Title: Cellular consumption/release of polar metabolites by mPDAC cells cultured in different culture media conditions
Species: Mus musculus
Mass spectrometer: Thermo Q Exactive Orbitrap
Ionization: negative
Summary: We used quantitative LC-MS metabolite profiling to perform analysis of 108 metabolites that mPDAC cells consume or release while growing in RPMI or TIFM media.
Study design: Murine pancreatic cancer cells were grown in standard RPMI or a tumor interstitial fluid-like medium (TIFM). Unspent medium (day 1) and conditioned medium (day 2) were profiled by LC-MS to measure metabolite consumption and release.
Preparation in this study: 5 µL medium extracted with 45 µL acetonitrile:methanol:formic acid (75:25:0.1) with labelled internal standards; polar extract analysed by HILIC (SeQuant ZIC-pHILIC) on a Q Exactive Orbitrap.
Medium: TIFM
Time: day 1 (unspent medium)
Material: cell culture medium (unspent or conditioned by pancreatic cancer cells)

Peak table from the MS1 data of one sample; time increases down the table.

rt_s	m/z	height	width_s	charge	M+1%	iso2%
346	147.069	6.3e4	18	-	-	-
346	198.025	3.1e4	14	-	-	-
346	94.991	2.4e4	19	-	-	-
346	393.997	2.4e4	12	-	-	-
347	252.886	7.8e4	29	-	-	-
347	379.104	7.5e4	15	-	-	-
347	106.051	5.0e4	14	-	-	-
347	163.064	3.6e4	5	-	-	-
347	337.031	3.6e4	18	-	-	-
347	323.038	2.6e4	13	-	-	-
347	104.004	2.4e4	11	-	-	-
347	517.041	2.2e4	19	-	-	-
347	324.036	2.0e4	12	-	-	-
349	135.026	5.2e4	23	-	-	-
349	188.094	5.1e4	37	-	-	-
349	337.901	2.7e4	26	-	-	-
349	485.137	2.6e4	25	-	-	-
349	290.896	2.1e4	30	-	-	-
349	138.041	2.1e4	13	-	-	-
349	358.883	1.9e4	31	-	-	-
350	76.971	1.7e5	19	-	-	-
350	131.038	1.1e5	17	-	-	-
350	343.076	1.0e5	30	1	24	-
350	219.015	6.0e4	21	-	-	-
350	284.112	4.0e4	12	-	-	-
350	124.008	3.6e4	10	-	-	-
350	278.092	2.6e4	13	-	-	-
350	513.169	2.0e4	12	-	-	-
351	197.007	9.4e4	21	-	-	-
351	277.966	4.2e4	31	-	-	-
351	423.957	2.7e4	7	-	-	-
351	189.078	2.1e4	35	-	-	-
351	171.034	2.0e4	20	-	-	-
352	337.018	6.0e4	14	-	-	-
352	226.085	5.1e4	12	-	-	-
352	210.933	3.5e4	31	-	-	-
352	207.006	3.2e4	12	-	-	-
352	309.999	1.9e4	8	-	-	-
353	254.884	8.8e4	32	-	-	-
353	250.953	3.4e4	17	-	-	-
353	373.166	2.2e4	19	-	-	-
353	412.974	2.2e4	10	-	-	-
353	223.966	2.1e4	17	-	-	-
353	416.945	2.1e4	13	-	-	-
355	293.054	2.6e5	14	1	10	-
355	315.036	9.9e4	13	-	-	-
355	298.071	2.5e4	13	-	-	-
355	233.926	2.1e4	31	-	-	-
355	473.058	2.0e4	7	-	-	-
355	260.131	2.0e4	18	-	-	-
356	308.999	1.7e5	19	-	-	-
356	136.029	1.4e5	15	-	-	-
356	271.072	1.3e5	13	1	17	-
356	234.958	5.9e4	17	-	-	-
356	104.004	2.1e4	13	-	-	-
357	451.076	2.5e4	10	-	-	-
357	174.964	2.0e4	27	-	-	-
357	242.105	2.0e4	49	-	-	-
358	135.037	7.3e4	10	-	-	-
359	149.065	2.5e4	8	-	-	-
359	114.021	2.5e4	23	-	-	-
359	205.073	2.3e4	6	-	-	-
359	262.980	2.2e4	20	-	-	-
359	330.864	2.0e4	26	-	-	-
360	103.016	2.2e4	18	-	-	-
362	287.992	9.5e4	13	-	-	-
362	154.949	8.3e4	35	-	-	-
362	274.987	2.7e4	7	-	-	-
362	91.023	2.5e4	8	-	-	-
362	137.988	2.4e4	19	-	-	-
362	165.021	2.3e4	29	-	-	-
362	212.069	1.9e4	8	-	-	-
363	291.998	2.3e5	13	-	-	-
363	232.927	1.4e5	38	-	-	-
363	166.083	7.1e4	35	-	-	-
363	288.110	3.8e4	11	-	-	-
363	204.069	2.2e4	11	-	-	-
363	188.413	2.1e4	12	-	-	-
364	304.055	2.6e5	13	-	-	-
364	89.022	2.2e5	13	-	-	-
364	273.988	1.9e5	12	-	-	-
364	92.032	1.5e5	6	-	-	-
364	369.976	1.0e5	12	1	21	-
364	89.015	7.2e4	19	-	-	-
364	269.981	6.8e4	11	-	-	-
364	444.944	6.6e4	9	-	-	-
364	365.970	5.5e4	11	-	-	-
364	266.128	5.4e4	8	-	-	-
364	351.966	4.9e4	14	-	-	-
364	156.965	4.8e4	11	-	-	-
364	272.991	4.7e4	11	-	-	-
364	447.954	4.3e4	9	-	-	-
364	115.005	3.2e4	39	-	-	-
364	368.965	2.1e4	14	-	-	-
365	366.967	1.8e5	12	-	-	-
365	76.971	1.6e5	9	-	-	-
365	89.021	1.4e5	7	-	-	-
365	94.984	5.1e4	18	-	-	-
365	291.002	4.5e4	14	-	-	-
365	89.011	4.1e4	12	-	-	-
365	292.998	3.2e4	9	-	-	-
365	368.980	2.9e4	12	-	-	-
365	662.388	2.1e4	9	-	-	-
366	227.034	1.2e5	11	-	-	-
366	348.956	7.5e4	13	-	-	-
366	125.901	3.6e4	9	-	-	-
366	158.589	2.5e4	20	-	-	-
366	130.100	2.4e4	11	-	-	-
366	125.904	2.2e4	6	-	-	-
366	135.434	2.1e4	8	-	-	-
368	226.077	5.1e4	13	-	-	-
368	668.224	4.4e4	12	-	-	-
368	201.059	3.7e4	25	-	-	-
368	250.851	3.4e4	8	-	-	-
368	80.141	3.0e4	24	-	-	-
368	469.740	3.0e4	13	-	-	-
368	262.992	2.9e4	12	-	-	-
368	173.090	2.9e4	24	-	-	-
369	133.032	2.4e5	18	-	-	-
369	214.021	8.0e4	22	-	-	-
369	159.416	4.1e4	19	-	-	-
369	92.470	4.0e4	19	-	-	-
369	205.874	3.9e4	7	-	-	-
369	256.743	3.9e4	17	-	-	-
369	192.244	3.6e4	13	-	-	-
369	71.014	3.6e4	21	-	-	-
369	264.923	3.4e4	17	-	-	-
369	136.086	3.1e4	19	-	-	-
369	169.820	2.6e4	12	-	-	-
369	367.966	2.5e4	15	-	-	-
369	107.594	2.4e4	8	-	-	-
369	75.477	2.4e4	6	-	-	-
370	89.033	2.2e5	9	-	-	-
370	89.032	2.1e5	5	-	-	-
370	89.017	1.9e5	7	-	-	-
370	138.989	7.9e4	121	-	-	-
370	83.431	3.9e4	17	-	-	-
370	188.428	3.7e4	8	-	-	-
370	128.692	3.6e4	20	-	-	-
370	195.068	3.5e4	20	-	-	-
370	224.243	3.4e4	9	-	-	-
370	232.614	3.4e4	21	-	-	-
370	149.317	3.2e4	17	-	-	-
370	201.115	3.1e4	73	-	-	-
370	74.230	2.5e4	13	-	-	-
370	115.936	2.5e4	11	-	-	-
370	152.924	2.5e4	12	-	-	-
370	74.226	2.4e4	12	-	-	-
370	312.355	2.3e4	24	-	-	-
370	155.717	2.2e4	13	-	-	-
370	119.946	2.0e4	12	-	-	-
371	89.018	2.4e5	5	-	-	-
371	114.025	9.3e4	14	-	-	-
371	159.478	8.9e4	19	-	-	-
371	131.085	6.9e4	14	-	-	-
371	117.035	5.3e4	20	-	-	-
371	159.536	5.1e4	8	-	-	-
371	159.419	3.9e4	13	-	-	-
371	865.156	3.8e4	9	-	-	-
371	135.046	3.7e4	21	-	-	-
371	167.042	3.5e4	14	-	-	-
371	74.221	3.5e4	12	-	-	-
371	271.320	3.3e4	17	-	-	-
371	411.499	3.2e4	24	-	-	-
371	360.119	2.8e4	19	-	-	-
371	162.539	2.7e4	24	-	-	-
371	301.903	2.5e4	21	-	-	-
372	118.032	2.3e5	18	-	-	-
372	306.060	1.8e5	14	-	-	-
372	92.027	1.4e5	11	-	-	-
372	92.040	1.0e5	21	-	-	-
372	136.108	1.0e5	19	-	-	-
372	130.095	9.3e4	13	-	-	-
372	92.023	7.5e4	15	-	-	-
372	92.045	6.1e4	24	-	-	-
372	90.019	5.6e4	18	-	-	-
372	93.039	5.0e4	19	-	-	-
372	523.378	4.9e4	19	-	-	-
372	159.534	4.0e4	21	-	-	-
372	220.010	3.5e4	11	-	-	-
372	211.733	3.3e4	15	-	-	-
372	138.972	3.3e4	87	-	-	-
372	74.843	3.2e4	18	-	-	-
372	130.846	2.8e4	18	-	-	-
372	79.106	2.7e4	17	-	-	-
372	165.601	2.7e4	21	-	-	-
372	411.493	2.6e4	15	-	-	-
372	85.205	2.2e4	14	-	-	-
372	74.237	2.2e4	11	-	-	-
373	136.042	1.3e5	19	-	-	-
373	196.010	6.8e4	21	-	-	-
373	179.058	5.1e4	17	-	-	-
373	753.668	5.0e4	18	-	-	-
373	662.395	4.9e4	21	-	-	-
373	350.361	4.8e4	18	-	-	-
373	215.067	4.8e4	9	-	-	-
373	182.068	4.8e4	13	-	-	-
373	216.295	4.0e4	18	-	-	-
373	210.014	3.9e4	12	-	-	-
373	294.404	3.8e4	15	-	-	-
